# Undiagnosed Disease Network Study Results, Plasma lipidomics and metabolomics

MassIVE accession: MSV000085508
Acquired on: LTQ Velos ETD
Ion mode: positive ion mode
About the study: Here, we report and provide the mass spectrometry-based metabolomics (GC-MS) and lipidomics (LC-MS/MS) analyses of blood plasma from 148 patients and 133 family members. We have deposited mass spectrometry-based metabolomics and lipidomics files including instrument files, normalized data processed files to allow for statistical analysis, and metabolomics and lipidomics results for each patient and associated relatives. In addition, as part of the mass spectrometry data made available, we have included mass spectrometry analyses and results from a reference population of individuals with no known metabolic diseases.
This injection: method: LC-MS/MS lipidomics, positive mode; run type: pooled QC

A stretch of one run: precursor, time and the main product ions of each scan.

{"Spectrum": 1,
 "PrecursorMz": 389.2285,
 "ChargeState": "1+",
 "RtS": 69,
 "productMz": [123.0948, 137.1037, 139.1469, 141.1533, 149.0426, 177.0391, 209.1377, 259.1499, 269.1539, 301.2101, 313.2177, 329.2127, 331.2595, 343.2719, 345.2022, 347.3142, 353.1960, 354.2878, 361.1932, 371.1742, 372.1693, 372.8037],
 "rel_int": [36, 57, 47, 34, 39, 38, 34, 35, 43, 68, 37, 154, 51, 103, 62, 61, 147, 143, 83, 618, 999, 35]}

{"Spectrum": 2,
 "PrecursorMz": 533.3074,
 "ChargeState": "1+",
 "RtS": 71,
 "productMz": [273.1460, 285.2255, 345.2779, 359.2885, 403.3361, 413.1592, 435.1844, 445.3298, 456.2977, 457.2520, 459.3319, 471.4033, 473.2008, 475.2938, 487.3463, 489.3769, 497.3935, 498.4110, 515.3590, 516.3001, 521.9371, 524.9180],
 "rel_int": [98, 120, 92, 93, 333, 225, 102, 261, 108, 166, 127, 123, 315, 132, 111, 134, 174, 373, 686, 999, 153, 658]}

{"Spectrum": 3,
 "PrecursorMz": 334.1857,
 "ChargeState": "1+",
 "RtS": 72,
 "productMz": [99.1136, 101.1307, 109.0733, 111.0324, 113.0938, 115.0986, 123.0742, 127.0015, 141.0229, 143.0719, 149.1517, 155.0806, 157.1520, 167.1777, 169.1151, 171.0711, 214.9996, 259.1504, 271.1596, 299.2189, 316.2225, 317.1961],
 "rel_int": [235, 332, 94, 224, 404, 235, 151, 86, 113, 97, 288, 156, 162, 210, 292, 222, 79, 76, 105, 265, 230, 999]}

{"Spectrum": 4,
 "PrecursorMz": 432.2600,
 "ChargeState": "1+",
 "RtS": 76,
 "productMz": [109.1058, 111.1323, 123.1250, 125.1470, 158.1328, 165.0773, 205.1364, 293.1476, 313.1796, 319.2032, 320.9987, 335.1222, 357.2496, 359.2719, 373.1820, 375.2343, 387.3933, 397.3172, 398.1929, 414.3727, 415.2527, 416.2571],
 "rel_int": [39, 46, 70, 49, 38, 47, 39, 58, 46, 50, 56, 74, 42, 76, 102, 85, 91, 116, 169, 42, 519, 999]}

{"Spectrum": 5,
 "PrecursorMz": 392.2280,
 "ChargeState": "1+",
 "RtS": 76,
 "productMz": [97.1199, 99.0888, 101.0008, 111.0775, 113.0205, 115.0521, 123.0935, 125.1360, 137.0760, 149.0016, 157.0344, 167.1150, 169.0838, 171.0745, 280.1823, 315.1711, 341.1691, 346.2383, 356.0459, 357.1185, 374.0317, 375.1410],
 "rel_int": [248, 229, 94, 93, 307, 147, 97, 91, 70, 195, 271, 93, 90, 100, 92, 89, 75, 72, 96, 457, 469, 999]}

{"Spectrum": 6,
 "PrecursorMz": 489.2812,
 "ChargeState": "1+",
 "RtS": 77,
 "productMz": [181.0130, 255.1294, 283.1205, 285.1378, 299.1798, 335.1788, 357.2304, 359.2587, 369.2175, 385.2896, 391.0673, 401.1410, 429.3487, 431.0875, 438.2190, 443.1472, 453.2499, 454.3658, 471.2235, 472.3162, 478.0717, 480.7688],
 "rel_int": [67, 100, 63, 85, 71, 95, 89, 133, 75, 81, 149, 254, 154, 213, 84, 102, 166, 226, 999, 838, 61, 834]}

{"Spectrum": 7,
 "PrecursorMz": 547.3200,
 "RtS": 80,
 "productMz": [267.1935, 286.1895, 359.1851, 387.3257, 389.2155, 415.1659, 417.3169, 443.1992, 449.0639, 459.2523, 469.7212, 470.3803, 471.2076, 473.2701, 487.3105, 489.2899, 503.2556, 511.2376, 512.2870, 528.7657, 529.3749, 530.2736],
 "rel_int": [138, 110, 125, 141, 108, 116, 615, 122, 310, 285, 129, 167, 109, 179, 397, 170, 299, 347, 397, 449, 999, 875]}

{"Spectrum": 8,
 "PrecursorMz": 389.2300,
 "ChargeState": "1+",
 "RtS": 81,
 "productMz": [125.1461, 170.1623, 195.2206, 201.1974, 212.0199, 217.2206, 219.2304, 235.1345, 259.1848, 269.2766, 301.3138, 314.3586, 317.1078, 329.2214, 330.3588, 331.3054, 343.3332, 345.1679, 353.3323, 354.2544, 371.2998, 372.2464],
 "rel_int": [44, 40, 44, 51, 47, 37, 50, 36, 49, 53, 58, 36, 41, 99, 47, 48, 71, 41, 59, 134, 804, 999]}

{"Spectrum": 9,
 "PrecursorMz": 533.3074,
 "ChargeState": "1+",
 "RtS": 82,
 "productMz": [255.0679, 291.0472, 295.2658, 300.1881, 343.1823, 345.2501, 347.2271, 360.1661, 387.2232, 403.2128, 435.1137, 443.2649, 456.2526, 473.1819, 475.1293, 487.2905, 489.0481, 498.2078, 515.2775, 516.2332, 521.8233, 524.9288],
 "rel_int": [125, 119, 116, 130, 179, 191, 140, 133, 148, 452, 163, 171, 122, 363, 385, 141, 204, 398, 999, 999, 126, 570]}

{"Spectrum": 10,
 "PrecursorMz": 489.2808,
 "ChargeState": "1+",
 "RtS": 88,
 "productMz": [215.2029, 253.1722, 269.1591, 335.2474, 341.2764, 359.3288, 369.1797, 375.2354, 385.0616, 401.2426, 413.3485, 426.5233, 429.1301, 431.2685, 443.2448, 444.3466, 445.2486, 453.1932, 454.3981, 471.2419, 472.2418, 480.7815],
 "rel_int": [81, 87, 81, 105, 131, 256, 101, 134, 96, 134, 133, 80, 218, 117, 153, 100, 122, 140, 282, 999, 786, 735]}

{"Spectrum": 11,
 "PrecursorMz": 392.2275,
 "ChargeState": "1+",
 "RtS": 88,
 "productMz": [97.0789, 111.0868, 113.1441, 115.0615, 125.1256, 127.1540, 148.9870, 150.1397, 157.0658, 167.1404, 169.1842, 171.1337, 262.2742, 279.1440, 280.2537, 329.3070, 332.2935, 341.2644, 356.2586, 357.2562, 374.2732, 375.1728],
 "rel_int": [169, 136, 217, 177, 96, 79, 173, 63, 249, 59, 63, 62, 91, 100, 180, 135, 83, 116, 100, 490, 365, 999]}

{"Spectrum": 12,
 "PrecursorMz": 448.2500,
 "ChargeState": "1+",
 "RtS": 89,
 "productMz": [99.0690, 109.1297, 111.0619, 113.1000, 115.0609, 123.0474, 125.0395, 139.1361, 141.0994, 157.0972, 169.0619, 171.1206, 204.1496, 229.1617, 318.2942, 371.2248, 381.3029, 397.2053, 413.2200, 429.3473, 430.3322, 431.2323],
 "rel_int": [125, 106, 71, 112, 147, 121, 72, 88, 85, 150, 209, 74, 105, 57, 238, 192, 69, 74, 367, 69, 228, 999]}

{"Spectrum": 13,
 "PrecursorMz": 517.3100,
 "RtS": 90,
 "productMz": [253.0982, 255.1440, 311.2601, 313.1083, 327.1833, 329.1154, 387.2578, 397.1634, 401.2829, 419.1536, 429.0938, 440.2994, 441.2655, 443.2419, 457.3268, 459.2638, 473.3944, 481.2955, 482.2286, 499.2740, 500.3059, 508.8963],
 "rel_int": [174, 209, 209, 166, 387, 239, 378, 225, 164, 277, 185, 192, 172, 220, 286, 525, 182, 157, 589, 999, 858, 374]}

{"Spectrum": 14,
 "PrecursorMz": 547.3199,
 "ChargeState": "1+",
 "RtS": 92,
 "productMz": [195.0083, 273.2049, 343.1304, 359.1475, 373.1614, 374.3822, 417.1276, 427.1363, 433.2481, 443.4212, 449.2617, 459.2407, 471.3497, 473.2276, 487.0667, 489.3977, 503.3184, 511.5581, 512.2866, 528.5599, 529.3079, 530.2293],
 "rel_int": [113, 153, 137, 200, 104, 98, 470, 122, 113, 107, 134, 165, 152, 152, 317, 195, 190, 192, 352, 371, 999, 772]}

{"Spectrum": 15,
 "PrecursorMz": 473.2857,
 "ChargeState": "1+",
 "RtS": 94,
 "productMz": [123.0739, 195.0560, 255.1726, 267.0693, 269.2127, 283.2480, 341.2354, 343.1832, 353.3288, 374.9226, 385.1981, 396.2418, 399.2008, 409.1190, 413.2318, 415.2206, 427.3421, 429.2654, 438.3292, 454.5194, 455.2817, 456.2574],
 "rel_int": [134, 135, 182, 173, 189, 194, 194, 260, 209, 201, 213, 135, 123, 121, 284, 332, 171, 160, 283, 180, 999, 912]}

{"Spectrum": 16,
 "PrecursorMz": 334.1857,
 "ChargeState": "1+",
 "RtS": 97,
 "productMz": [99.0250, 101.1202, 109.0449, 111.1155, 113.1264, 115.0584, 149.1034, 155.1492, 157.1309, 167.1481, 169.1690, 171.1558, 183.1872, 187.1447, 193.1976, 204.2077, 243.0959, 257.2216, 281.0659, 299.1893, 316.3335, 317.1568],
 "rel_int": [225, 355, 143, 179, 220, 290, 165, 147, 214, 182, 282, 313, 85, 108, 69, 117, 83, 212, 72, 161, 532, 999]}

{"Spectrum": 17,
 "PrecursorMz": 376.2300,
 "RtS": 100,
 "productMz": [97.0337, 99.0303, 101.0785, 111.1027, 113.0214, 115.1391, 123.1306, 139.1093, 141.1340, 153.1020, 156.9971, 168.9973, 171.0615, 183.1615, 201.1875, 299.1868, 301.1121, 313.1689, 316.1806, 341.1324, 358.1452, 359.1455],
 "rel_int": [142, 378, 38, 71, 123, 63, 100, 43, 57, 43, 506, 81, 50, 36, 38, 123, 46, 63, 67, 521, 200, 999]}

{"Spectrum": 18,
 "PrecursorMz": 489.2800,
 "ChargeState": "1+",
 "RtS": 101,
 "productMz": [123.1666, 156.8375, 211.1259, 255.1531, 329.1365, 357.1688, 359.2264, 385.2613, 391.1792, 401.2076, 427.2615, 429.2534, 431.2672, 443.3103, 445.2882, 453.2344, 454.3053, 457.1661, 471.1909, 472.2188, 477.8352, 480.7312],
 "rel_int": [101, 82, 81, 81, 90, 128, 151, 89, 96, 141, 91, 237, 145, 72, 89, 139, 205, 74, 999, 742, 88, 782]}

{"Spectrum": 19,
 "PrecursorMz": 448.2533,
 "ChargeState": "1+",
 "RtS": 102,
 "productMz": [97.0177, 99.0513, 100.9834, 109.0705, 111.0984, 113.0934, 115.0653, 123.0534, 125.0922, 141.1568, 157.0839, 169.0404, 204.1775, 301.0762, 318.2260, 371.2171, 381.3187, 385.1774, 412.3821, 413.1890, 430.3955, 431.1935],
 "rel_int": [149, 135, 62, 127, 95, 115, 140, 110, 71, 77, 141, 223, 98, 66, 260, 145, 66, 79, 62, 350, 259, 999]}

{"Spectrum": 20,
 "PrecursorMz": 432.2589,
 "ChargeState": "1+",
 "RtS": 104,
 "productMz": [122.9835, 141.1537, 153.1522, 211.1226, 279.2711, 303.2083, 313.2005, 320.8532, 322.9642, 335.0478, 356.2482, 359.3046, 370.2993, 371.1767, 373.1237, 375.3088, 382.2396, 387.2572, 397.2719, 398.1237, 415.2264, 416.2131],
 "rel_int": [48, 37, 59, 44, 36, 70, 86, 70, 75, 51, 60, 42, 45, 35, 148, 68, 41, 38, 85, 113, 450, 999]}

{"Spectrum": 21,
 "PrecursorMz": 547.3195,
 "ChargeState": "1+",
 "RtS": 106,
 "productMz": [269.3125, 273.2862, 300.3221, 391.2536, 417.3116, 427.2555, 447.2144, 449.2034, 459.2425, 470.4090, 471.2790, 473.3547, 487.2349, 489.3448, 501.3577, 503.3917, 511.2549, 512.2234, 515.4531, 528.6032, 529.3441, 530.3236],
 "rel_int": [111, 110, 118, 122, 610, 126, 106, 235, 163, 130, 147, 148, 316, 230, 161, 113, 113, 486, 106, 332, 999, 963]}

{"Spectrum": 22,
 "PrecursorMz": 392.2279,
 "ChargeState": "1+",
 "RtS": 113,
 "productMz": [97.0447, 99.0993, 109.1307, 111.1149, 113.0586, 115.1321, 123.0991, 127.0240, 149.0495, 157.1009, 167.1536, 245.1965, 262.2581, 279.1426, 280.1060, 332.3324, 341.1534, 356.1759, 357.1621, 373.2574, 374.2309, 375.1200],
 "rel_int": [191, 189, 70, 78, 209, 125, 114, 120, 175, 245, 118, 66, 77, 107, 106, 71, 69, 88, 405, 112, 393, 999]}

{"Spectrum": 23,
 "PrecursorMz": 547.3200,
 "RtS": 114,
 "productMz": [123.0607, 267.0267, 283.1980, 343.1765, 361.1986, 402.8033, 417.2685, 427.2517, 433.1611, 445.2470, 449.1674, 459.3305, 470.1386, 487.3301, 489.2945, 503.1905, 511.2229, 512.2841, 528.7645, 529.3972, 530.2285, 539.0172],
 "rel_int": [133, 122, 143, 158, 132, 117, 483, 138, 122, 118, 376, 190, 135, 443, 232, 298, 171, 537, 420, 999, 937, 130]}

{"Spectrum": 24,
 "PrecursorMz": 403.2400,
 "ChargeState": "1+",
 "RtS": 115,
 "productMz": [99.1253, 169.1692, 177.1402, 217.1592, 255.2364, 271.0949, 305.1566, 315.2048, 326.2411, 328.2061, 329.2111, 341.3377, 343.1531, 345.3362, 357.3459, 358.4327, 361.2871, 367.3907, 368.2818, 375.3545, 385.2256, 386.2192],
 "rel_int": [66, 73, 58, 56, 57, 71, 77, 70, 89, 59, 241, 59, 170, 75, 149, 61, 132, 89, 126, 64, 999, 864]}

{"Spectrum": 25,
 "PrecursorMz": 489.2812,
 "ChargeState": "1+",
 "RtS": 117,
 "productMz": [283.2184, 293.1931, 316.3289, 357.2175, 359.3168, 369.3956, 375.1422, 391.1130, 401.1965, 412.2846, 414.2935, 427.3426, 429.2790, 431.3030, 443.3823, 445.3291, 453.3676, 454.3452, 471.2610, 472.3550, 478.0790, 480.7918],
 "rel_int": [97, 69, 68, 120, 132, 71, 106, 106, 208, 103, 88, 100, 315, 174, 90, 104, 132, 157, 999, 664, 121, 866]}

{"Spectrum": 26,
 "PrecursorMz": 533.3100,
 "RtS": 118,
 "productMz": [123.1579, 195.1858, 269.2263, 289.2140, 305.2381, 329.2184, 343.1806, 403.2937, 435.2042, 445.2438, 455.3651, 456.4060, 459.2903, 473.2982, 475.3857, 488.2664, 489.3859, 498.1264, 515.4083, 516.3613, 522.0623, 524.8653],
 "rel_int": [84, 92, 88, 94, 93, 83, 98, 261, 185, 129, 93, 86, 95, 338, 225, 98, 112, 323, 999, 772, 88, 860]}

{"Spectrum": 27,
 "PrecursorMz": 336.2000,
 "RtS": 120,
 "productMz": [97.1237, 99.1181, 101.1084, 111.1216, 112.9699, 115.1295, 121.1448, 123.1300, 189.1872, 222.1827, 239.2079, 247.0898, 274.9355, 276.1498, 278.2072, 285.2636, 292.2469, 294.2549, 300.1454, 301.2212, 318.2602, 319.2763],
 "rel_int": [133, 128, 247, 102, 93, 147, 118, 240, 102, 113, 85, 91, 81, 127, 180, 202, 83, 94, 168, 278, 999, 873]}

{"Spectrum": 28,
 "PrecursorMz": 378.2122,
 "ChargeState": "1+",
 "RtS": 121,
 "productMz": [97.1208, 99.0382, 111.0995, 113.1183, 115.0962, 117.0361, 123.0715, 125.1145, 137.1324, 139.1167, 141.1412, 142.1570, 155.1421, 157.1539, 159.1478, 231.0989, 248.1907, 287.2919, 318.3229, 343.2670, 360.2849, 361.1727],
 "rel_int": [290, 668, 165, 337, 459, 141, 232, 149, 160, 109, 312, 111, 133, 542, 152, 101, 282, 138, 186, 196, 601, 999]}

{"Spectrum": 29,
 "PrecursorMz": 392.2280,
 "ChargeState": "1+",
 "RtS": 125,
 "productMz": [97.1364, 99.0802, 101.0561, 113.0969, 115.1150, 123.1071, 127.1096, 148.9991, 157.0639, 169.1256, 171.2079, 262.1272, 279.2036, 280.2263, 329.2691, 332.1553, 341.1245, 356.6687, 357.3217, 373.2808, 374.3413, 375.2444],
 "rel_int": [152, 309, 134, 291, 118, 86, 94, 145, 271, 114, 78, 75, 75, 171, 169, 120, 113, 124, 342, 100, 445, 999]}

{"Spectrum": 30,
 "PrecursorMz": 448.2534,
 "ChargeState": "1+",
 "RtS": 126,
 "productMz": [97.0798, 99.1156, 111.0941, 113.0375, 115.0735, 123.1419, 125.1023, 127.1179, 139.1264, 141.0875, 157.0626, 169.1048, 187.1791, 318.0623, 371.1109, 388.2105, 397.3084, 403.3011, 413.2654, 429.2757, 430.3608, 431.2198],
 "rel_int": [136, 137, 90, 124, 162, 151, 65, 60, 61, 124, 152, 242, 92, 320, 187, 76, 71, 77, 393, 117, 263, 999]}

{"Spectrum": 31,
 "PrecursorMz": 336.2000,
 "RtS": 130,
 "productMz": [96.9548, 101.1353, 115.1074, 123.1598, 131.0419, 141.1654, 164.1194, 222.0689, 236.0572, 248.2469, 261.1800, 273.1295, 276.1283, 277.2169, 278.1738, 285.1195, 290.1550, 292.1972, 294.0771, 301.2871, 318.1399, 319.1724],
 "rel_int": [162, 206, 127, 205, 91, 173, 82, 155, 90, 162, 123, 97, 174, 106, 139, 128, 155, 144, 86, 130, 999, 865]}

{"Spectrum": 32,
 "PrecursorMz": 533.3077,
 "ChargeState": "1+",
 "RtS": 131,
 "productMz": [123.0533, 273.2534, 345.2034, 363.2744, 402.2553, 403.2542, 413.2716, 419.4311, 433.2710, 435.1139, 445.2965, 457.3513, 473.1249, 475.3034, 489.1939, 497.3311, 498.3101, 515.1973, 516.3006, 521.4290, 522.0469, 524.8437],
 "rel_int": [95, 79, 103, 138, 113, 247, 220, 119, 86, 185, 160, 141, 381, 310, 93, 195, 455, 999, 731, 120, 202, 855]}

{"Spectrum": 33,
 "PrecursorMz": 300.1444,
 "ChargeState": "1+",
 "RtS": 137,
 "productMz": [83.0858, 123.0127, 155.1064, 169.0913, 196.1915, 199.1143, 211.2368, 212.1514, 223.1226, 237.1299, 239.1149, 240.1943, 241.2911, 253.1525, 254.1863, 255.1818, 255.9958, 258.3029, 264.2214, 265.1396, 282.1891, 283.1118],
 "rel_int": [20, 25, 21, 22, 21, 22, 30, 25, 21, 32, 19, 57, 23, 27, 108, 23, 37, 32, 31, 38, 413, 999]}

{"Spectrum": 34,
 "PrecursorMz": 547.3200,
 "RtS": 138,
 "productMz": [177.2192, 211.1190, 268.8960, 373.2050, 417.2251, 443.4463, 445.4059, 458.7241, 459.4196, 470.2563, 471.3128, 473.2752, 487.2786, 489.3733, 494.2997, 503.4109, 511.3049, 512.2873, 515.1407, 528.5038, 529.3669, 530.2834],
 "rel_int": [72, 69, 86, 71, 321, 67, 76, 69, 125, 79, 75, 70, 200, 153, 83, 165, 152, 254, 178, 273, 999, 732]}

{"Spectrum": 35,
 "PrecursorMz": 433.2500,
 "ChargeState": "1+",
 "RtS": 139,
 "productMz": [170.1231, 275.2657, 285.1353, 303.2843, 320.9931, 341.1673, 342.3235, 343.3187, 345.1761, 356.2038, 371.3329, 373.2896, 375.2116, 387.3528, 389.2894, 397.2552, 398.2169, 401.4134, 414.3936, 415.3117, 416.2518, 416.9998],
 "rel_int": [31, 32, 30, 31, 39, 62, 122, 179, 50, 36, 36, 79, 75, 40, 48, 122, 187, 61, 48, 595, 999, 44]}

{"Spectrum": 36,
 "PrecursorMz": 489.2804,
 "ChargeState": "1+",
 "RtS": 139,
 "productMz": [255.0333, 269.1666, 297.2436, 327.2936, 359.2532, 367.3998, 368.0779, 391.0900, 401.3547, 412.3207, 427.3546, 429.2650, 431.3126, 443.3604, 445.2104, 453.3625, 454.2034, 455.3389, 457.2065, 471.3325, 472.2569, 480.8093],
 "rel_int": [73, 73, 61, 73, 148, 92, 68, 95, 78, 67, 65, 93, 78, 99, 74, 124, 152, 64, 76, 868, 642, 999]}

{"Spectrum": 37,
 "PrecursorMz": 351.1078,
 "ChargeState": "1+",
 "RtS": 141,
 "productMz": [171.1861, 179.1331, 180.8774, 207.2133, 227.1091, 235.1754, 237.0670, 249.2568, 251.1389, 263.2549, 287.2560, 288.3238, 291.1804, 293.1579, 305.2026, 306.2988, 309.0095, 315.1803, 319.0688, 323.0977, 333.2794, 334.2194],
 "rel_int": [55, 64, 37, 54, 59, 37, 57, 54, 41, 112, 50, 42, 99, 262, 171, 39, 142, 169, 57, 37, 999, 73]}

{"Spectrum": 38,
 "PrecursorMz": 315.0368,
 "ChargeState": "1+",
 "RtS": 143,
 "productMz": [111.0585, 169.0591, 171.1127, 189.2008, 209.2472, 219.1341, 224.1509, 232.0188, 251.2388, 255.1324, 257.1233, 261.2456, 268.0491, 269.2057, 273.1914, 279.2619, 283.0224, 284.1835, 285.2922, 287.1857, 297.0642, 298.1382],
 "rel_int": [27, 26, 38, 37, 30, 85, 29, 28, 24, 56, 28, 51, 40, 155, 47, 118, 999, 35, 63, 201, 686, 128]}

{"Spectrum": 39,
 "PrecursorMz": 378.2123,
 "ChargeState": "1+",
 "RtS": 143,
 "productMz": [97.1091, 99.1087, 101.0379, 109.1020, 111.0924, 113.1236, 115.1006, 123.1466, 141.1776, 157.0293, 178.2017, 227.1831, 228.2058, 231.0668, 248.1403, 260.9916, 291.1254, 315.3552, 318.2894, 343.2215, 360.3622, 361.1617],
 "rel_int": [426, 488, 210, 104, 164, 317, 302, 211, 151, 551, 81, 91, 85, 95, 181, 496, 103, 104, 148, 351, 807, 999]}

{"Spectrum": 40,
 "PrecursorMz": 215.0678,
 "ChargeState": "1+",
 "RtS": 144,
 "productMz": [71.0510, 83.0952, 97.0138, 101.0952, 119.0751, 137.0777, 165.0480, 169.1255, 183.1284, 185.1080, 197.0594],
 "rel_int": [62, 180, 118, 215, 999, 34, 104, 15, 22, 22, 57]}

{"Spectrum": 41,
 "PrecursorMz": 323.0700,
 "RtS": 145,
 "productMz": [97.0047, 101.0595, 117.0100, 127.0155, 147.0208, 149.0363, 154.1227, 165.0310, 167.0469, 179.0468, 195.0419, 196.0452, 197.0575, 227.0681, 243.0183, 245.0785, 273.0291, 280.1759, 291.0394, 305.0548, 305.2086, 323.0658],
 "rel_int": [202, 48, 21, 999, 23, 79, 25, 26, 117, 73, 15, 24, 657, 531, 23, 474, 168, 14, 44, 17, 11, 34]}

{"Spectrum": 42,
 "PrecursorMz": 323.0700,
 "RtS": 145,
 "productMz": [123.1496, 167.1425, 197.0537, 227.0181, 235.2566, 245.0592, 263.1821, 265.1218, 273.0748, 277.2227, 280.2469, 281.2481, 287.1871, 291.0145, 305.0552, 305.9145],
 "rel_int": [12, 10, 214, 283, 15, 999, 31, 27, 149, 26, 15, 20, 30, 657, 573, 19]}

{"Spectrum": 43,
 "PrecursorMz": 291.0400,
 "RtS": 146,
 "productMz": [99.0856, 127.0907, 137.0565, 151.1497, 165.0527, 169.1140, 189.1073, 195.2393, 213.0271, 227.1207, 228.0740, 231.2400, 233.1803, 245.2498, 249.0614, 255.1605, 258.9974, 259.7070, 272.1227, 273.1146, 274.1366],
 "rel_int": [10, 55, 11, 10, 94, 25, 13, 16, 798, 37, 26, 11, 22, 19, 15, 15, 999, 11, 21, 339, 114]}

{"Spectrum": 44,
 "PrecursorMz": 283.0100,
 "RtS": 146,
 "productMz": [89.0622, 97.1097, 123.1187, 133.0614, 165.1543, 169.0877, 177.1088, 179.1993, 185.1543, 195.0558, 207.0703, 221.1524, 223.1096, 225.1221, 229.0285, 237.1462, 239.1777, 241.1919, 247.1805, 255.1940, 264.2233, 265.1663],
 "rel_int": [585, 32, 75, 922, 39, 59, 999, 51, 34, 195, 32, 111, 62, 95, 66, 179, 144, 51, 137, 41, 47, 822]}

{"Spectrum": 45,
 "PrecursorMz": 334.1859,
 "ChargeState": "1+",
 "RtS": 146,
 "productMz": [95.0744, 97.1021, 99.1216, 109.1399, 111.0907, 113.1022, 115.1141, 123.0779, 130.9943, 149.0490, 157.1653, 167.1667, 169.0271, 171.1299, 187.1197, 204.0936, 257.1717, 274.1656, 299.2344, 302.1676, 316.2547, 317.2019],
 "rel_int": [83, 309, 150, 154, 116, 299, 194, 127, 104, 92, 160, 135, 133, 382, 106, 106, 132, 99, 218, 211, 463, 999]}

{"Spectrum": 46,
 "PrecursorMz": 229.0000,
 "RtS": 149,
 "productMz": [83.0290, 99.0472, 117.0879, 129.0574, 145.1454, 146.9774, 165.0142, 169.1792, 170.1223, 173.1646, 183.1559, 193.2109, 198.9725, 211.1055],
 "rel_int": [17, 12, 113, 13, 13, 442, 999, 51, 13, 12, 34, 32, 107, 181]}

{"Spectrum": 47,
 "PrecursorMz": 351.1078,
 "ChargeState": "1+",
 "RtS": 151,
 "productMz": [104.9920, 123.0418, 137.0573, 163.0719, 177.0883, 179.0671, 181.0838, 186.9126, 186.9953, 188.0325, 193.0837, 216.0232, 237.1096, 245.0110, 249.1474, 263.1245, 263.1592, 263.1979, 291.1205, 291.1581, 293.1371, 326.3642],
 "rel_int": [641, 849, 175, 122, 201, 182, 152, 233, 690, 139, 242, 117, 999, 144, 178, 175, 140, 151, 746, 146, 224, 115]}

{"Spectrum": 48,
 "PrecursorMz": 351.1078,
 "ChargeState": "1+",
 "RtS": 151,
 "productMz": [123.0934, 137.0110, 179.1836, 181.1880, 193.0646, 195.0334, 221.1072, 231.1685, 237.1359, 249.1724, 251.0459, 263.0486, 265.0483, 268.9217, 277.2274, 289.2167, 291.2249, 293.1617, 305.2699, 307.2038, 323.2521, 333.2318],
 "rel_int": [214, 79, 56, 54, 108, 81, 123, 68, 384, 172, 205, 170, 93, 999, 95, 91, 544, 246, 103, 51, 72, 525]}

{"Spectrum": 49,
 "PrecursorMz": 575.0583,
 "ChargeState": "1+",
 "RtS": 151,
 "productMz": [255.1392, 282.9876, 315.0238, 369.3035, 371.2790, 385.2596, 387.2609, 389.3350, 411.1412, 443.3792, 445.3525, 475.4028, 487.3143, 492.1620, 493.0886, 515.2387, 517.3691, 529.3809, 539.2824, 540.3489, 557.1760, 558.2850],
 "rel_int": [18, 923, 999, 12, 11, 16, 11, 12, 34, 11, 15, 18, 23, 13, 144, 61, 14, 15, 24, 11, 54, 17]}

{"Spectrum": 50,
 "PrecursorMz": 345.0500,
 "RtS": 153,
 "productMz": [104.9921, 127.0156, 148.9974, 180.9783, 189.0290, 219.0394, 227.0681, 249.0498, 262.9814, 267.0604, 313.0212, 345.0474],
 "rel_int": [286, 12, 24, 31, 6, 31, 25, 35, 415, 8, 80, 999]}

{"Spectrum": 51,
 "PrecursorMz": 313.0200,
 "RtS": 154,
 "productMz": [113.1515, 123.0646, 137.0736, 169.2089, 181.0864, 183.1074, 191.1983, 195.1664, 209.2073, 213.0776, 225.2158, 227.0551, 231.0964, 235.2140, 239.1640, 253.1758, 255.2112, 267.1885, 269.1061, 277.1799, 280.9016, 294.9859],
 "rel_int": [69, 127, 166, 171, 358, 215, 71, 266, 100, 83, 238, 96, 443, 122, 163, 339, 283, 122, 129, 69, 154, 999]}

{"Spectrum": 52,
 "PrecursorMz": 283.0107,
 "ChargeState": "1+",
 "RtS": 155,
 "productMz": [89.1198, 109.0268, 133.1146, 155.0683, 165.1069, 169.1437, 177.1764, 191.1776, 193.1006, 195.0790, 201.1437, 207.1525, 209.2017, 211.1287, 221.1227, 223.1617, 237.2529, 238.9125, 241.2441, 248.0845, 251.0410, 265.2544],
 "rel_int": [545, 49, 999, 119, 48, 95, 640, 85, 48, 337, 103, 80, 248, 87, 173, 404, 223, 108, 85, 84, 44, 984]}

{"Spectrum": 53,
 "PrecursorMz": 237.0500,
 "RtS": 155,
 "productMz": [97.1245, 104.0968, 109.1196, 119.0826, 123.0561, 125.0548, 133.1002, 137.1450, 149.0982, 165.1689, 167.2040, 177.1157, 179.0852, 181.0761, 191.1574, 193.1999, 195.1624, 201.2282, 205.0828, 209.0994, 218.1759, 219.1101],
 "rel_int": [38, 85, 36, 56, 112, 25, 39, 41, 93, 36, 25, 292, 248, 77, 119, 44, 32, 125, 284, 80, 40, 999]}

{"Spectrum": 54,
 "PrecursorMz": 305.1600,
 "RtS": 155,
 "productMz": [133.0454, 141.0659, 187.2371, 188.9987, 189.8033, 191.0903, 205.1652, 208.9874, 215.0353, 223.0892, 226.9774, 245.1443, 247.2420, 259.2769, 261.2216, 263.1472, 269.0703, 272.9861, 274.9886, 277.1498, 287.2164, 288.2237],
 "rel_int": [103, 112, 62, 81, 46, 232, 162, 54, 45, 80, 999, 275, 133, 186, 148, 178, 49, 818, 53, 93, 894, 257]}

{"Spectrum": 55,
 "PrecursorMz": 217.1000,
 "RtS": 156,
 "productMz": [83.1141, 95.1170, 97.0052, 101.0834, 104.9579, 115.0665, 120.0231, 121.0260, 125.1553, 129.1336, 139.1051, 155.0339, 157.0559, 173.0883, 175.0840, 176.2036, 185.1018, 187.1293, 189.1168, 199.0004],
 "rel_int": [210, 157, 21, 169, 65, 44, 145, 20, 53, 214, 80, 114, 110, 971, 42, 110, 57, 118, 248, 999]}

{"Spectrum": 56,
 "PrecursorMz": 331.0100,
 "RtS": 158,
 "productMz": [98.9843, 104.9923, 132.9871, 145.1043, 147.0031, 151.0517, 161.0189, 173.0184, 183.0636, 186.0579, 235.1105, 237.0503, 248.9651, 249.0022, 249.1083, 253.1217, 262.9811, 267.0619, 271.0924, 273.1082, 298.9859, 331.0109],
 "rel_int": [16, 50, 9, 16, 8, 8, 7, 15, 8, 30, 22, 13, 17, 15, 16, 17, 31, 8, 19, 15, 23, 999]}

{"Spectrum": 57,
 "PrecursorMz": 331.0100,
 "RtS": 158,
 "productMz": [169.0888, 175.0795, 191.1396, 203.0612, 231.1197, 248.9789, 253.0691, 253.9973, 255.0362, 256.1658, 263.0866, 267.1269, 271.0451, 273.1270, 281.2437, 285.0892, 295.1344, 299.1327, 303.2511, 312.2042, 313.1261, 314.1964],
 "rel_int": [92, 92, 71, 196, 110, 500, 409, 91, 68, 119, 388, 83, 290, 145, 89, 108, 108, 628, 70, 119, 999, 176]}

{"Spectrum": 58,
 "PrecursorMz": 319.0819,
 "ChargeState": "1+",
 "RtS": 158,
 "productMz": [99.0861, 101.1410, 112.9281, 146.9111, 149.0630, 157.1130, 158.1217, 159.1162, 202.8246, 205.1413, 219.0747, 221.1619, 231.0991, 237.1559, 245.1511, 259.2067, 261.1685, 273.1903, 283.1214, 287.0049, 301.0653, 302.0871],
 "rel_int": [96, 65, 71, 69, 62, 78, 122, 99, 82, 105, 67, 155, 83, 362, 70, 201, 129, 137, 110, 95, 999, 430]}

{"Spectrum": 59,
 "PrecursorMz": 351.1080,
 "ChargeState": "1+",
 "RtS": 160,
 "productMz": [104.9920, 123.0416, 165.0520, 179.0677, 186.9119, 186.9949, 193.0854, 193.0937, 209.0787, 235.0942, 237.1099, 249.1093, 249.1461, 263.1257, 263.1642, 268.9155, 291.1201, 291.1566, 293.1003, 293.1366, 319.1163, 333.1301],
 "rel_int": [347, 843, 197, 195, 670, 276, 275, 289, 170, 155, 796, 170, 484, 445, 157, 207, 999, 459, 173, 366, 172, 165]}

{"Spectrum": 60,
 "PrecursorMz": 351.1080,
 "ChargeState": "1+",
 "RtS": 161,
 "productMz": [123.0893, 137.1151, 177.1888, 179.1021, 193.2260, 195.1045, 207.1413, 221.0951, 235.1875, 237.1934, 249.1671, 251.1752, 263.1852, 269.0532, 277.2032, 291.0580, 293.1598, 305.2559, 307.2221, 315.1836, 319.1907, 333.3000],
 "rel_int": [288, 147, 90, 146, 233, 75, 71, 169, 75, 381, 223, 264, 361, 407, 120, 999, 417, 205, 195, 105, 336, 929]}

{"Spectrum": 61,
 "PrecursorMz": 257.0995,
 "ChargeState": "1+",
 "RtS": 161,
 "productMz": [109.1211, 149.1429, 151.1409, 154.8719, 159.0742, 167.1174, 169.1831, 175.0381, 177.0967, 179.0847, 183.0828, 196.2364, 197.1017, 199.2158, 211.1718, 213.1079, 221.2029, 224.1845, 225.1099, 229.1517, 239.1032, 240.1517],
 "rel_int": [65, 63, 111, 63, 414, 189, 140, 370, 65, 153, 152, 103, 218, 203, 464, 85, 186, 81, 307, 135, 999, 224]}

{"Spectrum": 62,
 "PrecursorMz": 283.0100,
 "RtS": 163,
 "productMz": [123.0416, 133.0860, 195.0983, 209.0785, 283.0108],
 "rel_int": [6, 15, 6, 24, 999]}

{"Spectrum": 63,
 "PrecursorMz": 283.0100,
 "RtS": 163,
 "productMz": [89.0593, 123.0626, 133.0784, 135.0637, 139.1586, 165.1118, 167.1530, 177.1181, 185.1155, 193.1293, 195.1444, 207.1529, 209.0886, 221.1705, 223.1776, 225.1204, 237.2078, 239.1731, 241.2068, 247.2391, 251.1475, 265.1333],
 "rel_int": [380, 158, 537, 103, 100, 69, 66, 637, 69, 60, 303, 57, 422, 88, 150, 152, 191, 80, 61, 167, 58, 999]}
